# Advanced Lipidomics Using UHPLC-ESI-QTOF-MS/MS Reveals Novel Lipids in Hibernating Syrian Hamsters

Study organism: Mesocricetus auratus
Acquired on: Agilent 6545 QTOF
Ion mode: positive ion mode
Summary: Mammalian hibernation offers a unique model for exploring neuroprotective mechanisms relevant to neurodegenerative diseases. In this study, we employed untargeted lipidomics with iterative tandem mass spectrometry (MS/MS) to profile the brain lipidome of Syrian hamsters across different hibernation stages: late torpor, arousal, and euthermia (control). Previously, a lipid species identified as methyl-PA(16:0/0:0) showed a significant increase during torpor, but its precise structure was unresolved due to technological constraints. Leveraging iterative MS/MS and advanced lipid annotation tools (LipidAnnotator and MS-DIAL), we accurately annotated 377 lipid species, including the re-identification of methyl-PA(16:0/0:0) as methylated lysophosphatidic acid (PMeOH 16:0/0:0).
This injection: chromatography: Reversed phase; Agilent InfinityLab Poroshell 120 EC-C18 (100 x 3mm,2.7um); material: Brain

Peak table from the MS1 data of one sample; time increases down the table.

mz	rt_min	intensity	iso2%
868.557	11.55	2.0e3	-
1598.206	11.55	1.7e3	55
974.603	11.55	9.1e2	-
610.540	11.55	7.0e2	-
904.573	11.55	6.5e2	-
908.591	11.55	6.3e2	-
630.521	11.55	4.7e2	-
1204.903	11.56	1.2e3	-
870.559	11.56	9.1e2	-
658.510	11.56	7.2e2	-
548.503	11.56	4.7e2	-
918.599	11.57	9.6e2	-
990.598	11.57	7.7e2	-
823.606	11.57	7.2e2	-
998.546	11.57	7.1e2	-
628.356	11.57	6.5e2	-
863.702	11.57	4.8e2	-
840.571	11.57	1.8e3	26
853.589	11.57	7.6e2	-
150.113	11.57	5.0e2	-
615.490	11.58	8.6e2	-
956.556	11.59	6.6e2	-
833.652	11.60	1.3e3	-
862.554	11.60	7.5e2	-
1584.234	11.60	7.2e2	-
572.451	11.60	6.2e2	-
793.578	11.60	4.6e2	-
612.591	11.60	1.1e3	-
878.632	11.60	7.1e2	-
676.634	11.61	1.2e3	-
340.393	11.61	8.8e2	-
838.709	11.62	5.2e2	-
737.618	11.62	4.9e2	-
803.627	11.63	2.2e3	-
716.558	11.63	1.9e3	-
443.305	11.63	1.7e3	-
936.618	11.63	1.6e3	26
892.651	11.63	1.1e3	-
755.543	11.63	1.1e3	-
741.585	11.63	1.0e3	-
555.534	11.63	9.5e2	-
872.537	11.63	9.2e2	-
738.540	11.63	7.3e2	-
449.394	11.63	5.6e2	-
409.321	11.64	1.8e3	-
829.644	11.64	1.7e3	-
912.716	11.64	1.5e3	-
496.421	11.64	1.5e3	-
778.574	11.64	1.1e3	-
590.548	11.64	9.2e2	-
598.576	11.64	7.7e2	-
858.667	11.64	6.5e2	-
641.546	11.64	5.8e2	-
713.568	11.64	5.6e2	-
904.647	11.64	5.6e2	-
479.405	11.64	4.9e2	-
600.519	11.64	4.6e2	-
754.574	11.67	2.0e3	-
449.337	11.67	1.6e3	-
816.549	11.67	1.2e3	-
742.576	11.67	9.7e2	-
824.602	11.67	9.5e2	-
343.295	11.67	8.2e2	-
776.560	11.67	7.0e2	-
392.288	11.67	6.6e2	-
728.590	11.67	6.3e2	-
725.604	11.67	4.7e2	-
444.379	11.68	1.7e3	-
781.560	11.68	1.6e3	-
423.337	11.68	1.6e3	-
429.289	11.68	1.5e3	-
605.455	11.68	1.2e3	-
584.473	11.68	9.4e2	-
415.274	11.68	6.9e2	-
884.684	11.68	6.6e2	-
742.611	11.68	5.3e2	-
444.308	11.68	4.8e2	-
581.553	11.69	1.4e3	-
784.641	11.69	1.3e3	-
916.646	11.69	1.1e3	-
457.321	11.69	1.1e3	-
112.095	11.69	6.0e2	-
563.540	11.69	5.7e2	-
856.626	11.69	5.1e2	-
840.649	11.69	9.9e2	-
818.662	11.69	8.8e2	-
888.569	11.69	7.1e2	-
954.626	11.69	6.8e2	-
594.592	11.69	6.4e2	-
585.479	11.69	6.3e2	-
741.644	11.69	6.3e2	-
429.374	11.69	4.9e2	-
702.649	11.69	4.8e2	-
461.286	11.69	4.8e2	-
852.689	11.70	1.4e3	-
711.591	11.70	5.1e2	-
865.634	11.72	5.8e2	-
538.398	11.72	5.6e2	-
563.467	11.72	4.6e2	-
796.607	11.73	2.3e3	-
580.567	11.73	2.0e3	-
831.695	11.73	1.8e3	-
369.384	11.73	1.4e3	-
627.491	11.73	1.1e3	-
789.675	11.73	9.4e2	-
105.029	11.73	7.5e2	-
563.556	11.73	7.3e2	-
792.607	11.73	7.1e2	-
884.728	11.73	6.9e2	-
666.686	11.73	6.8e2	-
541.451	11.73	6.2e2	-
456.285	11.73	5.3e2	-
468.389	11.73	1.5e3	-
602.547	11.73	1.3e3	-
562.557	11.73	8.8e2	-
477.368	11.73	7.1e2	-
450.341	11.73	6.0e2	-
350.326	11.73	5.7e2	-
525.498	11.73	4.6e2	-
371.317	11.74	1.7e3	-
881.565	11.74	1.3e3	-
628.498	11.74	1.0e3	-
557.448	11.74	7.5e2	-
391.350	11.74	6.7e2	-
568.558	11.74	6.4e2	-
606.459	11.74	6.4e2	-
688.520	11.74	5.1e2	-
399.353	11.74	4.8e2	-
836.693	11.75	2.0e3	37
938.633	11.75	1.1e3	-
385.378	11.75	9.8e2	-
837.652	11.75	7.6e2	-
894.669	11.75	6.4e2	-
425.366	11.75	5.7e2	-
357.146	11.75	5.1e2	-
773.650	11.75	1.6e3	-
860.661	11.75	1.5e3	-
798.604	11.75	7.3e2	-
742.607	11.75	6.6e2	-
821.654	11.77	9.2e2	-
797.553	11.77	8.0e2	-
743.620	11.77	7.0e2	-
372.320	11.77	5.9e2	-
341.305	11.77	5.4e2	-
242.284	11.77	5.1e2	-
629.501	11.77	4.8e2	-
569.433	11.78	1.4e3	-
792.629	11.78	1.2e3	-
313.274	11.78	1.0e3	-
419.315	11.78	8.3e2	-
579.536	11.78	6.6e2	-
506.394	11.78	6.6e2	-
469.393	11.78	6.3e2	-
419.351	11.78	1.8e3	27
149.023	11.78	1.3e3	-
670.629	11.78	5.6e2	-
564.429	11.78	5.6e2	-
371.163	11.78	5.0e2	-
828.692	11.79	2.0e3	-
531.477	11.79	1.5e3	-
483.409	11.79	8.8e2	-
755.577	11.79	7.3e2	-
690.622	11.79	6.9e2	-
659.514	11.79	5.5e2	-
367.329	11.79	5.3e2	-
605.549	11.79	5.1e2	-
591.463	11.79	4.8e2	-
843.665	11.81	1.6e3	-
570.458	11.81	1.4e3	-
213.009	11.81	1.1e3	-
773.538	11.81	6.4e2	-
568.548	11.81	5.0e2	-
571.430	11.81	5.0e2	-
424.363	11.81	1.6e3	-
726.541	11.81	9.5e2	-
823.569	11.81	7.7e2	-
494.566	11.81	7.3e2	-
435.265	11.81	6.1e2	-
664.634	11.82	1.5e3	-
833.612	11.82	1.5e3	-
994.717	11.82	1.1e3	-
824.613	11.82	1.1e3	-
972.734	11.82	8.7e2	-
794.605	11.82	7.9e2	-
691.528	11.83	1.8e3	-
856.542	11.83	1.2e3	-
844.667	11.83	1.1e3	-
447.347	11.83	9.7e2	-
659.407	11.83	5.9e2	-
604.578	11.83	4.9e2	-
530.514	11.83	4.6e2	-
854.719	11.85	1.7e3	-
531.407	11.85	1.2e3	-
869.682	11.85	9.1e2	-
846.712	11.85	7.9e2	-
825.655	11.86	2.1e3	-
741.600	11.86	1.3e3	-
727.589	11.86	1.2e3	-
852.671	11.86	1.2e3	-
771.643	11.86	1.1e3	-
856.688	11.86	8.9e2	-
742.614	11.86	7.2e2	-
714.586	11.86	6.1e2	-
700.568	11.86	5.1e2	-
588.555	11.86	4.9e2	-
796.619	11.88	1.8e3	-
522.597	11.88	1.7e3	-
933.637	11.88	1.0e3	-
740.628	11.88	8.1e2	-
151.096	11.88	6.7e2	-
513.420	11.88	6.6e2	-
823.511	11.88	5.7e2	-
655.599	11.88	5.2e2	-
534.441	11.88	5.2e2	-
840.704	11.88	4.5e2	-
627.533	11.91	1.4e3	-
882.566	11.91	9.1e2	-
641.508	11.91	7.1e2	-
523.511	11.91	7.0e2	-
1012.663	11.91	4.9e2	-
568.545	11.91	4.6e2	-
683.594	11.91	4.5e2	-
602.586	11.93	2.0e3	-
770.646	11.93	7.9e2	-
695.676	11.95	2.1e3	-
550.628	11.95	1.4e3	-
579.581	11.95	8.3e2	-
769.664	11.95	8.2e2	-
682.632	11.95	5.8e2	-
171.154	11.95	5.6e2	-
752.658	11.95	5.6e2	-
695.634	11.95	5.4e2	-
906.662	11.98	2.1e3	-
775.606	11.98	2.0e3	-
628.602	11.98	1.8e3	-
853.684	11.98	1.5e3	-
582.564	11.98	1.1e3	-
583.565	11.98	1.0e3	-
920.640	11.98	9.2e2	-
540.533	11.98	8.4e2	-
948.668	11.98	7.8e2	-
743.616	11.98	6.4e2	-
622.524	11.98	6.0e2	-
918.666	12.00	1.9e3	-
744.590	12.00	1.8e3	-
755.617	12.00	1.6e3	-
600.469	12.00	1.3e3	-
769.630	12.00	1.2e3	-
858.657	12.00	1.1e3	-
739.625	12.00	1.0e3	-
921.640	12.00	9.7e2	-
894.621	12.00	9.3e2	-
839.707	12.00	7.9e2	-
585.445	12.00	7.4e2	-
788.556	12.00	7.1e2	-
766.577	12.00	6.6e2	-
741.639	12.00	6.3e2	-
768.658	12.00	5.6e2	-
157.140	12.00	4.9e2	-
709.650	12.00	4.9e2	-
533.443	12.02	1.6e3	-
864.647	12.02	1.3e3	-
553.529	12.02	1.0e3	-
832.607	12.02	8.9e2	-
628.552	12.02	6.5e2	-
854.590	12.02	6.3e2	-
685.435	12.05	1.5e3	-
916.680	12.05	1.5e3	-
621.520	12.05	1.3e3	-
865.722	12.05	9.8e2	-
737.539	12.05	9.4e2	-
680.480	12.05	9.0e2	-
806.684	12.05	8.7e2	-
787.554	12.05	7.7e2	-
664.589	12.05	6.8e2	-
753.636	12.05	6.3e2	-
725.604	12.05	4.9e2	-
869.680	12.05	4.8e2	-
866.724	12.05	4.8e2	-
722.677	12.07	2.2e3	-
799.677	12.07	1.9e3	-
634.612	12.07	1.5e3	-
857.734	12.07	1.2e3	-
686.604	12.07	1.2e3	-
656.595	12.07	1.0e3	-
781.667	12.07	9.9e2	-
104.107	12.07	9.2e2	-
616.600	12.07	6.4e2	-
665.622	12.07	5.4e2	-
858.621	12.07	4.8e2	-
242.285	12.07	4.8e2	-
715.587	12.07	4.8e2	-
738.640	12.07	4.6e2	-
790.686	12.09	1.5e3	-
846.621	12.09	1.4e3	-
1060.804	12.09	1.4e3	-
953.734	12.09	1.0e3	-
623.572	12.09	9.0e2	-
601.474	12.09	5.4e2	-
410.324	12.09	5.4e2	-
660.611	12.09	5.1e2	-
169.170	12.09	4.9e2	-
429.377	12.09	4.6e2	-
827.700	12.10	2.2e3	-
593.597	12.10	1.9e3	-
854.649	12.10	1.8e3	-
537.395	12.10	1.6e3	-
833.702	12.10	1.5e3	-
920.681	12.10	9.9e2	-
1086.821	12.10	9.4e2	-
537.532	12.10	8.7e2	-
669.543	12.10	6.5e2	-
539.515	12.10	5.7e2	-
799.247	12.10	5.3e2	-
131.162	12.10	4.8e2	-
395.305	12.10	2.0e3	-
801.681	12.10	1.9e3	-
613.476	12.10	1.5e3	-
599.460	12.10	1.1e3	-
690.606	12.10	6.4e2	-
695.558	12.10	5.5e2	-
298.346	12.10	5.5e2	-
742.622	12.10	4.7e2	-
912.760	12.12	2.3e3	-
932.677	12.12	2.1e3	-
443.305	12.12	1.4e3	-
948.672	12.12	1.1e3	-
718.680	12.12	1.0e3	-
884.572	12.12	1.0e3	-
741.646	12.12	7.7e2	-
867.736	12.12	7.3e2	-
892.663	12.12	6.8e2	-
908.631	12.12	6.5e2	-
900.566	12.12	5.2e2	-
806.603	12.13	2.2e3	-
872.647	12.13	1.6e3	-
935.651	12.13	8.9e2	-
858.704	12.13	8.1e2	-
437.352	12.13	7.8e2	-
856.678	12.15	1.1e3	-
538.397	12.15	5.7e2	-
553.369	12.15	5.3e2	-
196.181	12.15	4.9e2	-
822.679	12.18	1.7e3	-
671.559	12.18	7.7e2	-
681.610	12.18	6.3e2	-
862.701	12.18	4.7e2	-
794.686	12.20	2.2e3	25
916.682	12.20	7.9e2	-
657.613	12.20	5.9e2	-
603.532	12.21	2.0e3	-
644.595	12.21	1.4e3	-
598.577	12.21	1.2e3	-
419.315	12.21	5.0e2	-
712.691	12.21	4.8e2	-
622.612	12.22	1.7e3	-
776.652	12.22	1.3e3	-
629.549	12.22	7.6e2	-
824.651	12.22	6.7e2	-
888.760	12.22	1.8e3	-
829.690	12.22	9.7e2	-
934.692	12.22	9.0e2	-
868.603	12.22	6.4e2	-
874.671	12.22	5.5e2	-
950.687	12.22	4.8e2	-
782.677	12.22	4.6e2	-
868.664	12.25	2.2e3	-
668.651	12.25	1.3e3	-
656.584	12.25	8.7e2	-
698.615	12.25	7.1e2	-
551.541	12.25	7.1e2	-
872.636	12.25	6.8e2	-
594.589	12.25	5.4e2	-
732.695	12.25	5.3e2	-
674.627	12.25	5.0e2	-
857.720	12.25	1.8e3	19
790.676	12.25	1.7e3	-
842.711	12.25	1.4e3	-
772.622	12.25	1.3e3	-
652.647	12.25	9.4e2	-
841.720	12.25	9.2e2	-
856.720	12.25	8.7e2	-
811.605	12.25	8.2e2	-
824.615	12.25	6.1e2	-
837.622	12.25	5.5e2	-
631.567	12.25	5.4e2	-
395.355	12.25	4.9e2	-
653.638	12.25	4.6e2	-
823.713	12.26	1.0e3	-
697.611	12.26	9.7e2	-
1052.766	12.26	7.9e2	-
803.636	12.26	7.7e2	-
798.641	12.26	7.4e2	-
860.717	12.26	6.4e2	-
879.710	12.26	6.2e2	-
794.601	12.26	5.6e2	-
185.013	12.26	5.6e2	-
784.663	12.26	4.8e2	-
1030.784	12.26	2.1e3	30
611.596	12.26	9.1e2	-
